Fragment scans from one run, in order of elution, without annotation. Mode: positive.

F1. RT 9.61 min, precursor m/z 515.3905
<peaks>
(184.0765 5)
(201.1566 5)
(203.1064 5)
(220.1367 5)
(221.2251 11)
(239.2354 19)
(240.2448 16)
(251.2397 6)
(257.2501 7)
(259.2187 5)
(265.2506 12)
(275.2531 8)
(287.2340 9)
(317.1881 7)
(365.1588 5)
(384.3657 7)
(389.2628 7)
(411.2639 9)
(462.0558 7)
(513.3250 6)
(515.3939 100)
</peaks>

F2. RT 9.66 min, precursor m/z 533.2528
<peaks>
(133.0645 15)
(145.0782 19)
(184.0693 20)
(232.1571 15)
(237.2224 12)
(250.1814 14)
(265.2598 13)
(266.2481 18)
(269.2016 12)
(273.2249 13)
(287.2379 21)
(297.2165 17)
(298.1545 16)
(299.1667 14)
(305.2495 24)
(307.2559 17)
(431.4314 14)
(435.2579 17)
(447.2159 26)
(457.2032 12)
(461.2502 12)
(473.2254 19)
(507.2787 31)
(515.2446 45)
(515.4619 16)
(516.2485 42)
(531.3992 23)
(533.2556 100)
</peaks>

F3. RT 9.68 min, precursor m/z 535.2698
<peaks>
(134.0919 5)
(184.0746 6)
(184.1151 5)
(251.0432 4)
(267.1249 5)
(276.1290 5)
(282.2803 10)
(293.6796 5)
(294.1447 5)
(309.2167 5)
(313.2469 4)
(337.1189 4)
(374.3340 7)
(398.8169 5)
(434.2195 7)
(435.2577 4)
(436.2517 5)
(447.2218 9)
(448.2217 6)
(449.2263 9)
(500.2231 6)
(506.2364 7)
(507.2782 22)
(508.2769 6)
(509.2853 7)
(520.8146 5)
(533.2486 11)
(535.2693 100)
</peaks>

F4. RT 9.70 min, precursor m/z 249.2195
<peaks>
(93.0699 18)
(109.0624 11)
(109.1026 28)
(122.0716 13)
(123.1199 16)
(136.0892 14)
(136.1135 12)
(137.0961 11)
(147.1213 11)
(231.1671 20)
(247.1317 15)
(247.2059 25)
(249.2219 100)
</peaks>

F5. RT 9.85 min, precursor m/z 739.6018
<peaks>
(184.0737 17)
(362.3770 5)
(381.2979 100)
(382.3022 24)
(383.3042 4)
(385.2370 7)
</peaks>

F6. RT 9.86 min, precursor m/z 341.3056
<peaks>
(119.1469 8)
(135.1189 7)
(163.0754 6)
(267.2703 7)
(280.2735 5)
(284.3007 6)
(301.2530 22)
(339.1127 18)
(339.1802 8)
(339.2906 11)
(341.3056 100)
</peaks>

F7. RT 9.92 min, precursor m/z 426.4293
<peaks>
(111.0425 7)
(112.0531 8)
(167.0355 10)
(184.0711 6)
(191.1031 5)
(199.1104 8)
(241.0984 5)
(267.1704 12)
(325.3515 8)
(326.9246 8)
(385.2326 13)
(408.3938 8)
(426.4337 100)
</peaks>

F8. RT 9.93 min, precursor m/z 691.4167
<peaks>
(184.0760 17)
(215.1533 6)
(237.2166 5)
(315.6567 6)
(333.1691 10)
(334.1728 7)
(335.1784 7)
(337.1048 6)
(362.3805 7)
(363.1978 9)
(363.3831 4)
(364.3834 7)
(380.3922 10)
(381.2877 6)
(381.3955 4)
(441.3335 4)
(445.2237 6)
(509.4580 5)
(547.4716 12)
(548.4748 7)
(549.4708 8)
(549.5302 6)
(688.4949 9)
(689.3988 4)
(689.4654 4)
(689.5615 8)
(691.4176 100)
</peaks>

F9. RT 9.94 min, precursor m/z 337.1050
<peaks>
(98.1076 4)
(111.1158 3)
(184.0704 2)
(215.0423 4)
(221.1141 3)
(287.1283 3)
(293.1725 2)
(299.2376 2)
(319.2978 3)
(320.2892 3)
(321.3192 3)
(335.1766 5)
(335.2226 3)
(335.2829 3)
(337.1057 100)
</peaks>

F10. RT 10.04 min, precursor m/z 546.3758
<peaks>
(133.0635 20)
(139.0725 26)
(161.0625 23)
(165.0551 33)
(179.0719 58)
(183.0664 34)
(185.0799 37)
(187.0871 16)
(189.0532 22)
(197.0814 49)
(207.0664 100)
(225.0737 43)
(243.0834 16)
(246.1090 17)
(281.1403 21)
(355.2097 24)
(377.1918 35)
(379.2128 22)
(432.2248 16)
(434.2495 17)
(467.3372 16)
(489.3148 27)
(490.3153 24)
(543.4179 34)
(544.3708 23)
(544.4190 17)
(544.4881 22)
(546.3723 100)
</peaks>

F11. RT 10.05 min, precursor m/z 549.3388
<peaks>
(105.0674 6)
(121.0640 8)
(133.0647 10)
(139.0782 13)
(161.0595 19)
(165.0534 5)
(167.0694 19)
(179.0698 9)
(184.0782 6)
(185.0803 16)
(186.0853 10)
(189.0572 5)
(207.0661 18)
(225.0780 12)
(265.0735 5)
(267.0859 5)
(377.1962 6)
(378.1980 5)
(379.2079 9)
(380.2163 5)
(381.2879 5)
(437.2125 5)
(489.3205 8)
(491.3289 9)
(546.3784 12)
(546.4904 5)
(547.3799 8)
(549.3414 100)
</peaks>

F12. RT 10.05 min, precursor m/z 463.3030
<peaks>
(111.1140 3)
(173.0647 4)
(325.2749 5)
(335.1381 4)
(428.3531 4)
(447.3645 5)
(447.4240 3)
(461.2756 3)
(461.3540 7)
(463.3025 100)
</peaks>

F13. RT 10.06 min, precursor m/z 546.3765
<peaks>
(120.0844 8)
(137.0635 8)
(139.0738 6)
(165.0556 6)
(167.0685 12)
(173.0993 8)
(179.0701 22)
(184.0782 7)
(185.0817 15)
(207.0692 30)
(225.0753 21)
(243.0863 13)
(245.0970 13)
(246.1029 6)
(261.2002 7)
(265.0781 5)
(343.1700 9)
(355.2243 8)
(378.1998 5)
(411.2892 6)
(434.2469 13)
(467.3517 10)
(489.3170 18)
(490.3222 7)
(543.6368 8)
(544.3664 9)
(544.4865 7)
(546.3728 100)
</peaks>

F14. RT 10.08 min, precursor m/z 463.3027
<peaks>
(137.0657 3)
(210.1908 3)
(351.1822 3)
(359.2874 2)
(446.4387 3)
(448.4206 2)
(461.3814 2)
(463.3036 100)
</peaks>

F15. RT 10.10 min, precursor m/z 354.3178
<peaks>
(97.1034 7)
(100.0696 6)
(101.0426 6)
(113.0768 24)
(131.0879 12)
(141.1157 8)
(147.0880 6)
(176.0791 7)
(184.0771 8)
(231.2545 7)
(275.2431 10)
(276.2425 6)
(295.2807 32)
(296.2827 5)
(307.2887 5)
(313.2581 8)
(313.2921 35)
(314.2954 15)
(331.0653 8)
(331.3024 100)
(332.3041 39)
(333.3038 17)
(334.3119 11)
(334.3456 14)
(336.3592 12)
(337.3644 9)
(349.3130 7)
(354.3167 40)
</peaks>

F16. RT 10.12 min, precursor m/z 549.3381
<peaks>
(107.0839 9)
(137.0584 18)
(139.0758 14)
(165.0549 11)
(167.0729 10)
(183.0672 11)
(184.0709 14)
(228.0894 7)
(265.0674 6)
(267.0999 6)
(297.2569 6)
(333.1625 6)
(376.1909 13)
(377.1916 7)
(378.1821 6)
(437.2222 12)
(439.2270 6)
(489.3191 5)
(491.3380 6)
(546.3760 30)
(546.4948 7)
(546.5319 10)
(547.3820 27)
(547.4278 9)
(549.3377 100)
</peaks>

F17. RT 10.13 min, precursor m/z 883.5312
<peaks>
(184.0764 21)
(184.1069 7)
(446.3110 7)
(463.3042 5)
(466.3291 7)
(477.7871 9)
(505.3583 8)
(527.3022 7)
(551.3451 5)
(572.3784 7)
(879.5753 9)
(880.5883 7)
(880.6887 6)
(883.5355 100)
</peaks>

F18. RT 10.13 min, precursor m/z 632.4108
<peaks>
(161.0908 9)
(161.1384 10)
(184.0772 15)
(223.1031 10)
(225.0422 25)
(225.0598 14)
(225.9834 10)
(233.0911 16)
(266.1375 17)
(282.0476 10)
(286.0057 11)
(299.0652 11)
(319.1820 14)
(337.1051 11)
(355.0735 13)
(356.0690 11)
(357.0592 21)
(360.1207 10)
(371.0950 14)
(372.1029 18)
(373.0997 12)
(449.3937 41)
(460.2800 12)
(478.3190 11)
(532.2115 10)
(629.5339 11)
(630.4022 16)
(632.4056 100)
</peaks>

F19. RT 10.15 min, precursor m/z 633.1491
<peaks>
(108.0438 7)
(129.0537 7)
(209.0247 5)
(223.0711 13)
(224.0611 5)
(248.1288 7)
(251.1385 6)
(266.1432 8)
(266.9937 5)
(283.0465 5)
(284.0518 5)
(286.0004 5)
(287.0079 7)
(293.1734 13)
(297.0872 6)
(299.0668 5)
(341.0202 5)
(358.0645 6)
(371.1025 12)
(372.0995 8)
(380.2052 7)
(447.1062 5)
(449.3994 10)
(450.4006 6)
(572.3932 5)
(630.4233 5)
(631.3961 19)
(633.1506 100)
</peaks>

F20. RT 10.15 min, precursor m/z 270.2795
<peaks>
(253.2189 4)
(255.1033 5)
(270.2801 100)
</peaks>

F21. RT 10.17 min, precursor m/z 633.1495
<peaks>
(194.1250 2)
(223.0647 8)
(224.1176 3)
(225.0579 3)
(227.0429 3)
(266.1384 4)
(268.9983 6)
(281.0493 4)
(283.0485 3)
(285.0175 6)
(286.0068 2)
(293.1714 9)
(294.1758 2)
(297.0863 3)
(299.0641 2)
(301.0667 3)
(302.0586 2)
(355.0666 3)
(356.0694 3)
(357.0699 6)
(364.2483 3)
(371.1013 4)
(372.1009 6)
(373.0995 9)
(447.1248 3)
(448.1225 4)
(631.4048 7)
(633.1499 100)
</peaks>

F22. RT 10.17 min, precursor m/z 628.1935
<peaks>
(149.0428 12)
(207.0342 20)
(223.0634 96)
(224.0675 12)
(225.0432 29)
(267.0016 26)
(267.9996 13)
(268.9923 11)
(281.0516 22)
(285.0103 45)
(286.0102 11)
(287.0089 22)
(293.1724 10)
(297.0817 21)
(299.0615 57)
(300.0620 26)
(342.0190 11)
(355.0699 62)
(356.0719 23)
(357.0684 20)
(359.0323 28)
(371.1025 100)
(372.1016 57)
(373.0987 24)
(374.1079 12)
(429.0840 13)
(445.1196 62)
(446.1222 15)
</peaks>

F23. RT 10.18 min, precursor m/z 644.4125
<peaks>
(137.0150 10)
(234.1512 20)
(246.1464 13)
(256.1329 9)
(262.1474 22)
(265.0713 10)
(280.1496 16)
(284.1236 10)
(285.1033 12)
(292.1546 9)
(320.1472 18)
(337.1051 12)
(362.1580 12)
(392.2195 8)
(403.2548 8)
(472.2642 15)
(473.2756 10)
(474.2818 9)
(475.2847 10)
(477.3238 9)
(532.2899 9)
(534.2993 11)
(584.3923 19)
(585.3930 9)
(586.4075 10)
(641.4439 11)
(642.4658 9)
(644.4130 100)
</peaks>

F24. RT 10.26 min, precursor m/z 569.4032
<peaks>
(80.0115 7)
(102.0687 7)
(105.0723 7)
(135.0481 11)
(149.0609 10)
(161.0612 16)
(162.0601 7)
(179.0717 17)
(181.0492 25)
(181.0847 14)
(191.0673 8)
(207.0662 14)
(209.0792 7)
(223.0917 24)
(235.0586 30)
(240.2685 7)
(253.0719 100)
(254.0772 15)
(254.1095 7)
(271.0815 10)
(297.2400 11)
(309.1346 11)
(310.1347 10)
(327.1437 24)
(328.1528 8)
(383.2009 8)
(439.2642 8)
(567.3654 18)
</peaks>

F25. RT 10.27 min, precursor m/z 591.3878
<peaks>
(95.0895 4)
(109.1018 4)
(129.0554 6)
(133.0975 5)
(134.1032 4)
(147.1151 3)
(173.0228 3)
(184.0740 4)
(213.0809 4)
(298.6760 4)
(357.3470 4)
(358.3535 5)
(367.1308 4)
(405.1904 5)
(418.3930 4)
(419.4098 4)
(449.3972 83)
(450.3977 24)
(451.4023 12)
(479.2621 4)
(480.2702 6)
(588.8883 4)
(589.4193 5)
(591.3852 100)
</peaks>

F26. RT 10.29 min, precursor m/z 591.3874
<peaks>
(109.1005 3)
(129.0538 3)
(135.1198 3)
(184.0763 4)
(307.1715 4)
(310.3036 6)
(311.2481 7)
(320.1615 3)
(323.2238 5)
(337.1000 4)
(357.3518 13)
(367.1319 6)
(372.2164 5)
(418.4065 10)
(419.4127 3)
(449.3991 56)
(450.4038 20)
(451.4055 8)
(476.9310 5)
(477.3185 3)
(479.2525 16)
(480.2649 5)
(529.3787 5)
(572.4105 3)
(573.4139 9)
(585.4415 4)
(591.3855 100)
</peaks>

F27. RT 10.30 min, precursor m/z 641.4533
<peaks>
(159.1275 20)
(190.1562 24)
(207.1385 25)
(216.0964 23)
(216.1408 30)
(234.1487 30)
(244.1298 26)
(262.1376 21)
(280.1548 59)
(289.1924 21)
(298.1650 35)
(305.1656 24)
(333.1646 23)
(335.1965 22)
(365.1913 22)
(391.2942 24)
(452.2961 31)
(474.2768 23)
(477.3185 61)
(478.3205 59)
(479.3216 31)
(526.3854 29)
(529.3288 20)
(582.4453 19)
(586.4041 42)
(602.3343 29)
(638.4714 23)
(641.4496 100)
</peaks>

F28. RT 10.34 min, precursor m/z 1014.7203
<peaks>
(477.3185 16)
(478.3231 6)
(555.4099 4)
(558.3762 11)
(560.3921 100)
(561.3945 33)
(562.3917 17)
(563.3552 10)
(564.3535 5)
</peaks>

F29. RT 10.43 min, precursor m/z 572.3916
<peaks>
(147.0743 3)
(147.1210 3)
(174.1268 3)
(175.1099 6)
(182.1889 5)
(193.0898 3)
(193.1225 2)
(202.1196 9)
(203.1268 3)
(209.9515 2)
(220.1364 6)
(230.1175 5)
(248.1279 9)
(250.1306 2)
(266.1360 6)
(267.1424 2)
(288.1170 4)
(348.1407 4)
(349.1437 2)
(400.2457 7)
(401.2498 3)
(460.2630 6)
(481.3976 2)
(512.3680 5)
(513.3828 5)
(569.3043 4)
(570.4387 2)
(572.3923 100)
</peaks>

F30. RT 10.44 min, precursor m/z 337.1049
<peaks>
(134.0979 9)
(158.1581 8)
(256.2651 11)
(257.2671 6)
(293.1751 8)
(319.2970 8)
(335.1930 7)
(335.2998 13)
(337.1048 100)
</peaks>

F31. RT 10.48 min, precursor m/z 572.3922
<peaks>
(147.1140 1)
(159.1167 1)
(174.1294 2)
(175.1122 3)
(193.1275 2)
(202.1238 10)
(203.1247 2)
(220.1343 5)
(221.1355 1)
(230.1176 3)
(248.1289 10)
(249.1305 3)
(266.1384 4)
(288.1209 7)
(289.1239 1)
(317.1717 2)
(318.1725 1)
(319.1894 1)
(348.1413 3)
(348.3401 1)
(349.1452 1)
(400.2448 10)
(401.2477 2)
(460.2666 9)
(461.2738 2)
(512.3705 5)
(513.3749 1)
(572.3925 100)
</peaks>

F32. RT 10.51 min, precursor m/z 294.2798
<peaks>
(95.0858 9)
(108.0850 5)
(126.0885 5)
(167.0950 7)
(171.1321 6)
(177.1577 6)
(183.1334 5)
(232.2116 6)
(235.1664 4)
(249.1979 7)
(276.2742 13)
(277.2846 6)
(292.2738 10)
(294.2799 100)
</peaks>

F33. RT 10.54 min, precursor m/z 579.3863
<peaks>
(173.1413 8)
(199.1244 7)
(320.3016 6)
(333.1664 5)
(366.3579 7)
(420.2263 7)
(467.2520 14)
(468.2540 6)
(503.2492 6)
(536.2652 6)
(576.3743 6)
(576.4477 6)
(576.5209 5)
(577.3694 30)
(577.4309 7)
(579.3854 100)
</peaks>

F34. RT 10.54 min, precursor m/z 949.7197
<peaks>
(374.2281 7)
(486.3554 100)
(487.3571 31)
(488.3644 11)
</peaks>

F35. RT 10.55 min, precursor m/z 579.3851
<peaks>
(120.8943 8)
(197.0809 9)
(232.1660 8)
(249.2511 8)
(465.2411 11)
(467.2615 10)
(535.2770 6)
(577.3708 28)
(579.3856 100)
</peaks>

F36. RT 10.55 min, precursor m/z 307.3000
<peaks>
(153.1303 4)
(154.1369 3)
(168.1506 6)
(178.1119 4)
(195.1731 7)
(209.1885 4)
(213.2445 4)
(259.2355 3)
(289.2840 4)
(305.1612 4)
(305.2118 6)
(305.2917 14)
(307.3020 100)
</peaks>

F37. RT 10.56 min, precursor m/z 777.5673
<peaks>
(65.9464 6)
(110.1035 6)
(140.0712 6)
(163.0602 6)
(168.0819 7)
(184.0738 100)
(311.2559 7)
(312.2576 4)
(320.2950 11)
(337.9987 6)
(413.2620 11)
(418.3598 5)
(459.3072 6)
(486.3520 14)
(487.3580 9)
(556.3900 4)
(592.5663 4)
(607.3382 5)
(773.6136 8)
(774.1456 5)
(774.6469 8)
(775.4630 7)
(775.5183 6)
(775.6368 8)
(777.5672 87)
</peaks>

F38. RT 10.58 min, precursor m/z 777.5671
<peaks>
(125.0038 6)
(146.1136 9)
(160.0496 7)
(165.1724 7)
(181.1184 7)
(184.0731 100)
(185.0726 10)
(295.1344 5)
(331.7405 7)
(431.2666 5)
(436.1100 6)
(457.3264 5)
(591.5242 6)
(591.5736 9)
(718.4729 7)
(720.4631 6)
(740.5056 4)
(763.5048 8)
(764.5437 6)
(773.5122 5)
(774.6236 12)
(775.5985 5)
(775.6410 7)
(777.5652 50)
</peaks>

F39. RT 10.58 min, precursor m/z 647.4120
<peaks>
(175.1226 8)
(184.0719 9)
(201.1348 6)
(207.1360 6)
(214.1596 8)
(217.1189 12)
(235.1321 21)
(236.1340 7)
(261.1139 7)
(263.1263 15)
(264.1364 6)
(271.1705 8)
(307.3044 14)
(308.3042 7)
(313.3373 8)
(320.2916 9)
(325.3354 7)
(337.1060 15)
(338.1120 9)
(476.2651 6)
(519.3368 11)
(536.2568 8)
(573.4996 6)
(644.4738 7)
(644.5425 9)
(645.4893 11)
(645.6082 13)
(647.4131 100)
</peaks>

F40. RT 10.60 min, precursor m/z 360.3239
<peaks>
(64.0115 6)
(109.0980 7)
(184.0740 10)
(207.2119 6)
(345.3536 6)
(347.3279 6)
(358.3162 6)
(360.3243 100)
</peaks>

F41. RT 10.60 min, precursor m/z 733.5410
<peaks>
(125.0028 6)
(133.0899 6)
(149.1305 3)
(181.0476 4)
(184.0740 33)
(189.0641 4)
(217.1946 5)
(253.0762 9)
(271.0771 4)
(324.1513 7)
(325.2679 9)
(339.2753 4)
(394.2477 4)
(394.3311 4)
(395.2907 4)
(466.3021 5)
(558.4807 9)
(572.3931 4)
(675.4816 3)
(676.4479 6)
(677.4236 4)
(702.5402 4)
(716.5155 4)
(730.5457 7)
(730.6278 6)
(731.5801 5)
(731.6227 6)
(733.5430 100)
</peaks>

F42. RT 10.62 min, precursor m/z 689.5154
<peaks>
(151.1496 7)
(164.0780 6)
(184.0735 14)
(212.0754 6)
(311.2488 6)
(317.3116 5)
(346.3109 9)
(347.3037 5)
(348.3328 8)
(349.3300 8)
(351.1822 6)
(362.7614 5)
(390.2751 5)
(414.2698 6)
(476.3503 6)
(520.3366 4)
(545.4432 6)
(610.4830 5)
(632.4507 5)
(633.4569 7)
(663.0943 7)
(668.5391 5)
(669.8459 6)
(685.6199 6)
(686.4324 6)
(687.4344 8)
(687.4745 6)
(689.5162 100)
</peaks>

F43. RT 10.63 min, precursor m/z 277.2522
<peaks>
(137.0965 6)
(149.0235 14)
(149.0976 6)
(150.1014 7)
(165.0551 8)
(219.0676 6)
(221.0719 8)
(238.0476 7)
(254.0602 6)
(275.1608 8)
(275.2011 9)
(275.2381 18)
(277.2535 100)
</peaks>

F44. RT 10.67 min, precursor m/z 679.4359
<peaks>
(184.0772 12)
(193.0902 17)
(199.0878 9)
(205.0874 19)
(215.0764 9)
(221.0864 16)
(234.0895 9)
(235.0992 8)
(239.0896 16)
(251.0962 10)
(261.0756 10)
(279.0881 10)
(280.0916 8)
(338.3344 10)
(346.3100 19)
(365.1355 10)
(366.1331 8)
(445.4121 8)
(535.4631 14)
(565.2971 11)
(617.4019 10)
(617.4640 10)
(646.4924 8)
(676.4470 12)
(677.4198 100)
(677.4915 80)
(677.5881 10)
(679.4363 76)
</peaks>

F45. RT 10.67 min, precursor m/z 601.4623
<peaks>
(219.1800 10)
(276.1590 6)
(280.1595 5)
(322.1599 8)
(432.3136 5)
(474.3162 4)
(491.4904 6)
(556.5383 6)
(583.4182 5)
(595.4183 6)
(598.5483 6)
(599.3118 6)
(601.4633 100)
</peaks>

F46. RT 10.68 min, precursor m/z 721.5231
<peaks>
(135.1232 6)
(177.1304 5)
(184.0732 38)
(223.1075 5)
(227.1334 4)
(233.2277 5)
(257.2272 8)
(272.2522 7)
(272.2784 6)
(333.1679 8)
(356.2044 6)
(368.3192 7)
(414.2757 4)
(511.3761 5)
(528.4713 7)
(543.8267 6)
(546.4886 13)
(551.3268 4)
(564.5162 4)
(577.5073 6)
(664.4724 10)
(685.4299 9)
(708.5370 24)
(717.4568 4)
(718.4462 7)
(718.5002 6)
(719.4711 20)
(721.5223 100)
</peaks>

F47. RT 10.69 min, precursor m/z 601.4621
<peaks>
(147.0810 4)
(148.0759 5)
(203.1406 4)
(216.0646 5)
(261.1141 3)
(276.1584 3)
(284.2909 5)
(304.1475 3)
(322.1678 6)
(337.1032 5)
(397.2174 4)
(421.2638 6)
(432.3145 4)
(434.2858 5)
(474.3356 7)
(498.3658 5)
(501.3004 4)
(530.3891 3)
(546.4180 3)
(599.4249 4)
(599.5832 3)
(601.4628 100)
</peaks>

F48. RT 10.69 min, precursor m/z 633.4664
<peaks>
(115.0621 7)
(133.0731 6)
(279.1291 8)
(282.2725 7)
(317.1173 6)
(407.1582 7)
(409.1720 5)
(521.3089 7)
(522.3199 7)
(577.4418 5)
(603.5294 5)
(616.5718 4)
(630.4208 4)
(630.5060 4)
(630.5649 5)
(631.3972 10)
(631.4384 12)
(631.4741 5)
(633.4681 100)
</peaks>

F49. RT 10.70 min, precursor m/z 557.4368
<peaks>
(137.1003 4)
(268.3004 4)
(283.2784 4)
(300.3003 4)
(399.3161 7)
(400.3116 6)
(491.3275 4)
(508.7328 5)
(513.4177 7)
(541.3121 4)
(541.5842 6)
(554.4382 4)
(554.5479 9)
(554.8530 4)
(555.2519 4)
(555.3714 6)
(555.4542 3)
(555.5538 9)
(557.4379 100)
</peaks>

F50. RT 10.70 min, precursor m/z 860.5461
<peaks>
(184.0747 30)
(205.1353 8)
(269.0992 7)
(303.1244 7)
(332.1802 26)
(335.1416 10)
(342.1654 21)
(360.1801 28)
(365.7411 8)
(378.1889 19)
(400.1802 9)
(419.1906 11)
(437.2234 9)
(527.2904 8)
(546.4316 8)
(575.3680 13)
(683.6837 8)
(748.4269 13)
(749.4332 8)
(799.5117 8)
(800.5330 10)
(801.5365 8)
(804.5214 7)
(856.5765 7)
(856.6539 9)
(857.8942 9)
(858.5220 28)
(860.5499 100)
</peaks>

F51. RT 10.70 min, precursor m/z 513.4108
<peaks>
(184.0727 11)
(196.1355 6)
(266.1957 5)
(300.2951 4)
(346.3181 4)
(473.3016 4)
(511.3474 9)
(511.3988 8)
(513.4117 100)
</peaks>

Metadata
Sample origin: Tunicata
Acquired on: Bruker Maxis qTOF
Preparation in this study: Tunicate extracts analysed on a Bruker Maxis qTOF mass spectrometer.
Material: tunicate extract
Setting: South Africa marine collection
Method: Bruker Maxis qTOF
Title: South African Tunicate Collection
